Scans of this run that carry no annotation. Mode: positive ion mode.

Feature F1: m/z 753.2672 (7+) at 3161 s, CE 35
Intense (above 50% of base peak) | 1999.6179
Moderate (15-50%) | 1844.3541 1867.6238 1897.4547 1959.7805 1990.8274
Faint (below 15%) | 1945.9539 1970.2390 1981.9315

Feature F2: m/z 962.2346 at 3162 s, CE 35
Intense (above 50% of base peak) | 556.3749 642.3952 777.9227 875.3322 918.5253 925.5902
Moderate (15-50%) | 260.0361 304.9705 502.5491 509.8797 656.8026 660.6140 716.1848 719.5364 746.4406 752.1369 786.4798 930.2830 944.5389
Faint (below 15%) | 627.8521 632.3472 647.4473 737.5750 854.8015 926.2611

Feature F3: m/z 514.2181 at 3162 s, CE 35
Intense (above 50% of base peak) | 375.3525
Moderate (15-50%) | 474.8994
Faint (below 15%) | 454.5336

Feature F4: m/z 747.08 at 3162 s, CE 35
Intense (above 50% of base peak) | 729.3799
Moderate (15-50%) | 363.3546 639.5441 712.2339 723.1984 728.4517
Faint (below 15%) | 480.2818 518.3376 647.2387 650.8895 687.3420 690.7481 709.0344 711.3290 715.7520 730.6181 733.2635

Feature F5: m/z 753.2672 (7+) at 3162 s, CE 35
Intense (above 50% of base peak) | 1905.1412 1957.8196 1977.4537
Moderate (15-50%) | 1966.4000 1993.2830
Faint (below 15%) | 843.9922 934.0801 1827.7020 1880.1273 1930.0233 1933.2316 1944.3202 1959.8187 1991.6736 1995.3108

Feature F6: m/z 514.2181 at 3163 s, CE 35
Intense (above 50% of base peak) | 375.1955
Faint (below 15%) | 377.2379 482.3054 496.3136

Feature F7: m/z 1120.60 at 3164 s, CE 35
Intense (above 50% of base peak) | 838.3026 1022.2183
Moderate (15-50%) | 780.7619 886.6412 946.2755 989.8157 1059.3297 1066.1262
Faint (below 15%) | 730.1709 968.1970 1015.9189

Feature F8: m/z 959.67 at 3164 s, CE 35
Intense (above 50% of base peak) | 712.9307 821.0485
Moderate (15-50%) | 861.1841 933.9807
Faint (below 15%) | 442.0054

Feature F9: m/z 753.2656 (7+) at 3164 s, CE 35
Intense (above 50% of base peak) | 1849.4501 1951.4237 1959.8866 1988.5242
Moderate (15-50%) | 821.4645 1874.0934 1927.5160 1931.0758 1970.0436
Faint (below 15%) | 573.7972 640.6749 734.2239 796.0209 818.3752 844.4171 929.9094 934.4623 1863.1141 1870.1310 1888.7435 1928.2463 1934.7810 1944.2288 1950.0441 1958.9471 1965.6932 1978.0546 1996.2496

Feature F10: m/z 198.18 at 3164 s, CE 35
Intense (above 50% of base peak) | 92.8876 106.9748 151.9093 163.2015 180.1179
Moderate (15-50%) | 68.8829 70.9688 85.9721 96.9985 99.9925 109.0207 114.1385 124.9619 135.1186 139.1284
Faint (below 15%) | 157.0319 170.0137

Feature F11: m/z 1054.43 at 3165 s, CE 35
Intense (above 50% of base peak) | 893.4480 986.6030 1012.0507 1026.3112 1037.5258
Moderate (15-50%) | 614.2180 882.2614 970.7834 1033.5754
Faint (below 15%) | 521.7079 615.7669 729.3144 759.6221 787.9590 836.1124 902.3730 951.5710 999.3945 1005.8431 1014.0859

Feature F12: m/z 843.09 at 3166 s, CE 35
Intense (above 50% of base peak) | 830.5433
Moderate (15-50%) | 387.1605 548.0711 555.3120 574.4882 630.7975 736.3126 775.2842 790.5024 806.2480 807.3735 825.2547
Faint (below 15%) | 389.4268 485.3538 489.2670 521.3070 566.3655 612.6356 668.6804 674.6270 688.5620 691.5366 701.2032 739.1691 744.4202 770.9850 828.2330

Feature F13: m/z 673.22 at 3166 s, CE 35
Intense (above 50% of base peak) | 506.7688 624.8491 655.3336
Moderate (15-50%) | 216.1061 338.3098 397.2756 518.9897 536.4706 561.2275 612.2866 642.9719
Faint (below 15%) | 497.3200 543.0676 626.3802 640.6267

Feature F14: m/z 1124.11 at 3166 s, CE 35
Intense (above 50% of base peak) | 992.1411 1042.4822 1091.9954
Moderate (15-50%) | 301.0269 439.0695 751.2618 1003.4349 1029.0498 1034.1458 1088.3822
Faint (below 15%) | 839.3364 1091.0355

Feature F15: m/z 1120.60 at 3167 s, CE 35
Intense (above 50% of base peak) | 300.8113 445.9982 668.4813 864.6932 958.1514 1104.8979
Moderate (15-50%) | 522.3668 959.7080 1071.5701

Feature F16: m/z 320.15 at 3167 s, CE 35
Intense (above 50% of base peak) | 302.1710
Faint (below 15%) | 170.0013

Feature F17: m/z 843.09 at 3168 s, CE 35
Intense (above 50% of base peak) | 551.4612 725.7530 745.7634 777.2741 804.9500 824.6356
Moderate (15-50%) | 256.1282 472.3959 628.3292 708.7956 799.7359 807.8138 810.3495 825.4872
Faint (below 15%) | 573.4526 610.2664 637.2886 711.2380 722.3792 741.7407 746.5117 754.4086 794.3691

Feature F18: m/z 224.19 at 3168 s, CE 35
Intense (above 50% of base peak) | 207.1356
Moderate (15-50%) | 182.8913 206.2631

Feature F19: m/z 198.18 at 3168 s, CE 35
Intense (above 50% of base peak) | 81.0315 83.0087 97.0405 120.9232 180.1105
Moderate (15-50%) | 68.9801 71.0608 86.0199 93.0471 95.0020 100.0215 107.0459 111.0510 113.9812 124.0591 127.9706 134.9782 139.0736 157.0606 163.0455 165.9592 170.1734 181.2131
Faint (below 15%) | 71.9583 79.0516 108.9284 125.1169 151.9885

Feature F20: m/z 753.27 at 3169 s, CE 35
Intense (above 50% of base peak) | 583.1878 699.0178 709.7932 717.0842 718.0076
Moderate (15-50%) | 285.8474 408.3105 445.3688 475.9561 498.3517 519.8625 623.2889 624.1453 624.8846 652.9108 665.4127 670.1896 684.6622 708.0850 709.1445 714.7369 718.7460 720.4313 727.2021 735.0876 737.1562 741.4390 744.4438

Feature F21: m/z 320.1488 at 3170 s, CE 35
Intense (above 50% of base peak) | 302.1729
Faint (below 15%) | 170.0717

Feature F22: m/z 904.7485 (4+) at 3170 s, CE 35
Intense (above 50% of base peak) | 1952.3191 1990.5487
Moderate (15-50%) | 1069.1045 1125.3645 1823.9108 1850.8131 1911.1863 1934.9773 1991.4589 1995.6243 1999.5677
Faint (below 15%) | 776.4028 844.1796 852.7296 891.3311 967.6320 976.6579 1032.9556 1046.0045 1068.3893 1097.0547 1204.1277 1240.5164 1325.4194 1907.9120 1922.9069 1957.8263 1965.7332

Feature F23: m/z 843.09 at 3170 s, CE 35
Intense (above 50% of base peak) | 669.0739 672.4802 806.8532
Moderate (15-50%) | 360.9952 547.4729 771.0673 777.6448 798.5610 826.7125
Faint (below 15%) | 802.7451

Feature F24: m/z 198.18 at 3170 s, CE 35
Intense (above 50% of base peak) | 83.0000 85.9810 95.0249 96.9599 111.0248 179.9397
Moderate (15-50%) | 79.0166 99.8960 107.0485 114.0065 121.0275 124.1201 128.0003 135.1637 142.1522 152.1042 155.9091 163.0553 170.1228
Faint (below 15%) | 71.8899 93.0526 95.9299 112.0746 125.1429 139.1820 161.8754 188.9816

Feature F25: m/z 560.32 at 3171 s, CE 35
Intense (above 50% of base peak) | 542.3250
Moderate (15-50%) | 292.2571 363.9864 409.0112 427.4827 449.1978 456.8898 467.2131 483.3932 514.9980 520.3092 523.1403 524.3795 525.1039 528.8994 532.1033 551.4630
Faint (below 15%) | 380.9320 417.9615 431.2545 450.4775 460.0661 510.2115 521.5441 522.1561 542.9521 544.2438 545.2979

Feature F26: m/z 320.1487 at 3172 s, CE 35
Intense (above 50% of base peak) | 302.1664
Faint (below 15%) | 170.0723

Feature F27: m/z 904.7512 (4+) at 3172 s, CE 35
Intense (above 50% of base peak) | 1900.7537 1936.7821 1977.4476
Moderate (15-50%) | 967.7363 968.6453 1033.3080 1068.8188 1125.0370 1927.2372 1933.7390 1950.3510 1970.0890 1979.1820 1986.8556 1989.2015 1997.2264
Faint (below 15%) | 820.9945 836.6998 838.0737 926.6725 1032.6321 1058.2268 1168.3214 1220.4237 1221.7028 1367.4915 1858.5579 1973.2548

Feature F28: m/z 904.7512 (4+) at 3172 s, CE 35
Intense (above 50% of base peak) | 1937.3093
Moderate (15-50%) | 1069.4620 1712.4613 1867.0173 1913.4716 1986.3815 1989.3197
Faint (below 15%) | 657.0402 741.5168 805.9439 819.5286 821.7532 890.9664 926.4142 967.8460 969.0185 1010.3931 1068.6166 1124.5947 1195.5564 1240.0273 1368.7437 1380.8015 1809.3553 1895.2587 1908.3129 1979.6858 1981.1093

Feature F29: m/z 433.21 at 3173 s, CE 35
Intense (above 50% of base peak) | 320.1220
Faint (below 15%) | 365.1632 369.2594 384.3084 397.3640 415.3232 416.0604

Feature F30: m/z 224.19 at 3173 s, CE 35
Intense (above 50% of base peak) | 207.0632
Moderate (15-50%) | 182.9193

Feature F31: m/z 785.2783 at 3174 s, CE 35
Intense (above 50% of base peak) | 478.2908
Faint (below 15%) | 460.4224 685.1967

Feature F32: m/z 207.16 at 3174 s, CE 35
Intense (above 50% of base peak) | 151.0379
Moderate (15-50%) | 132.9352 144.9662
Faint (below 15%) | 88.9892 189.1493

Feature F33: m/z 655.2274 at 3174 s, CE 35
Intense (above 50% of base peak) | 328.1224 461.3507 479.2970
Moderate (15-50%) | 459.2226 492.1776 505.2421 637.2146
Faint (below 15%) | 618.9742 621.5875 623.2278 630.4528 631.9116 638.0668

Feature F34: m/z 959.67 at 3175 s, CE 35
Intense (above 50% of base peak) | 635.5204 651.9138 715.4750 850.0123 927.4550 941.4107
Moderate (15-50%) | 407.1700 438.9562 576.3050 657.8835 732.6924 779.5141 846.6497 869.1380 931.4599 935.1582 945.1180
Faint (below 15%) | 343.2686 825.2502 865.2625

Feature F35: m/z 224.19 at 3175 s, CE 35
Intense (above 50% of base peak) | 207.0586
Moderate (15-50%) | 182.9195

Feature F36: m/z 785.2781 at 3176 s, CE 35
Intense (above 50% of base peak) | 478.3461
Faint (below 15%) | 460.3421 731.3683

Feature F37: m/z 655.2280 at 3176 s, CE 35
Intense (above 50% of base peak) | 328.2089 461.3883 479.2165
Faint (below 15%) | 338.0661 462.1254 505.3117 620.7388

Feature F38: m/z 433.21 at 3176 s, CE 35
Intense (above 50% of base peak) | 320.2001
Moderate (15-50%) | 415.1601
Faint (below 15%) | 316.8951 370.3269 419.2115

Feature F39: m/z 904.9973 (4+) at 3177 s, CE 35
Intense (above 50% of base peak) | 1980.1490
Moderate (15-50%) | 1972.8269 1976.2458
Faint (below 15%) | 444.0296 484.3764 797.3215 820.9632 865.0270 872.1840 873.6331 884.0867 941.1167 965.6213 967.5801 968.9299 996.9592 1004.8101 1032.8364 1033.9524 1069.6118 1124.6384 1220.7078 1289.8060 1854.9906 1874.8129 1942.9635 1961.2379 1988.1550

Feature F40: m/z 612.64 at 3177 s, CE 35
Intense (above 50% of base peak) | 594.3527 596.2769
Moderate (15-50%) | 385.4724 465.2188 467.4100 484.3676 491.3777 498.9426 552.2686 573.1811 585.4366 596.8918 603.2286
Faint (below 15%) | 223.1429 316.0559 320.2386 431.4962 436.2742 445.3558 492.2714 509.2206 519.3561 568.6130 575.9943 577.1285 582.3802 595.2535 609.3511

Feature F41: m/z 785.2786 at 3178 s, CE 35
Intense (above 50% of base peak) | 478.2858
Faint (below 15%) | 460.3243

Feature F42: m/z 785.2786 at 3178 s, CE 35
Intense (above 50% of base peak) | 479.2286
Moderate (15-50%) | 461.4125 478.3649 704.3243 762.0679 768.3799
Faint (below 15%) | 639.6971 734.9698 763.8184

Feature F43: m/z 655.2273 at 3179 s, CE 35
Intense (above 50% of base peak) | 461.2361 479.2480
Moderate (15-50%) | 328.2264
Faint (below 15%) | 311.2757 459.1454 462.2791 505.2118 543.9883 583.7927 637.1520

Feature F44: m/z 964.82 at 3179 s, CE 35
Intense (above 50% of base peak) | 471.3003 639.1797 723.8466 768.4759 809.7936 888.4470 920.6951 946.0625 952.5934
Moderate (15-50%) | 336.9706 507.4698 613.4554 698.5450 819.3874 866.2388 957.9446
Faint (below 15%) | 374.0390 460.3566 765.3647 820.3993

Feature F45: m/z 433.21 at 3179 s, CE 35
Intense (above 50% of base peak) | 320.1266
Faint (below 15%) | 415.3002

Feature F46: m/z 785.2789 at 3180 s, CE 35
Intense (above 50% of base peak) | 478.2702 479.2979
Faint (below 15%) | 387.2431 429.7798 460.3826 461.6562 656.5428 677.0495 726.3997 757.3322 767.9260

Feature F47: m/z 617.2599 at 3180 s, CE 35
Intense (above 50% of base peak) | 599.4117
Moderate (15-50%) | 578.8021
Faint (below 15%) | 504.0922 582.2260 596.8940

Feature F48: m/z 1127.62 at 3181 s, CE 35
Intense (above 50% of base peak) | 1055.0552 1092.7737 1110.1289 1113.1150
Moderate (15-50%) | 818.3496 898.3240 929.3245 983.2917 1000.8539 1051.8040
Faint (below 15%) | 746.8191 886.0895

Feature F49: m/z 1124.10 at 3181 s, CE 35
Intense (above 50% of base peak) | 1124.0984
Moderate (15-50%) | 862.5258 881.0863
Faint (below 15%) | 919.2035 1001.8262

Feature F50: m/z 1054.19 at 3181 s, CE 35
Intense (above 50% of base peak) | 616.1046 718.4053 730.7896 1010.5074 1026.0804 1041.0275
Moderate (15-50%) | 500.4012 695.1686 745.6022 795.6797 845.8428 880.1521 915.5458 918.2543 921.4504 931.9504 939.2281 950.1538 1029.9167 1037.4845
Faint (below 15%) | 977.7078

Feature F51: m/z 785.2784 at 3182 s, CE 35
Intense (above 50% of base peak) | 479.3972 671.4169 673.3001
Moderate (15-50%) | 451.3123 557.6157 645.4249 765.3676 768.0746
Faint (below 15%) | 424.3008 460.3276 477.4414 595.6328 615.9496 631.4985 634.9749 638.3730 710.2608 758.2993 769.4427

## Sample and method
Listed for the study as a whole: food metagenome, blank sample
Instrument: LTQ-FT (Thermo Fisher Scientific)
This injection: food: Pork sausage Vienna; organism: food metagenome
Project: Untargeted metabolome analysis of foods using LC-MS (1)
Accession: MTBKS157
